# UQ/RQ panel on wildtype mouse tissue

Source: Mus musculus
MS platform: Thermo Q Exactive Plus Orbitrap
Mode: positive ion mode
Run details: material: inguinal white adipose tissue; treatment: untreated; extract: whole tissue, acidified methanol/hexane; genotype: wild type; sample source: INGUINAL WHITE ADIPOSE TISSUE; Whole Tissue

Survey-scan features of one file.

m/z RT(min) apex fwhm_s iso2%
884.8 6.13 4.1e4 4 -
855.6 6.14 3.1e4 17 -
827.6 6.14 2.3e4 18 -
832.8 6.14 2.3e4 6 -
662.5 6.14 1.1e4 16 -
608.6 6.14 1.0e4 7 -
638.6 6.15 2.4e4 5 -
829.6 6.15 1.7e4 7 -
696.6 6.15 1.4e4 6 -
610.2 6.15 1.4e4 12 -
637.4 6.15 1.0e4 27 -
693.6 6.15 1.0e4 14 -
806.7 6.15 9.0e3 3 -
694.6 6.16 2.7e4 4 -
626.6 6.16 1.6e4 6 -
834.7 6.16 1.3e4 12 -
704.5 6.16 1.3e4 4 -
698.4 6.16 1.2e4 12 -
633.6 6.16 9.9e3 9 -
686.4 6.17 4.6e4 14 -
654.6 6.17 3.1e4 11 -
857.6 6.17 2.8e4 5 -
629.5 6.17 2.7e4 6 -
888.7 6.17 2.0e4 13 -
674.5 6.17 1.5e4 6 -
862.8 6.17 1.5e4 7 -
817.6 6.17 1.4e4 10 -
609.6 6.17 1.0e4 7 -
743.5 6.17 1.0e4 9 -
612.6 6.18 4.6e4 9 -
670.6 6.18 2.0e4 9 -
843.7 6.18 1.6e4 6 -
602.5 6.18 1.5e4 2 -
838.7 6.18 1.5e4 4 -
661.5 6.18 1.2e4 4 -
694.6 6.19 3.3e4 4 -
950.8 6.19 3.0e4 7 -
657.5 6.19 2.4e4 4 -
636.6 6.19 2.2e4 10 -
675.5 6.19 2.0e4 8 -
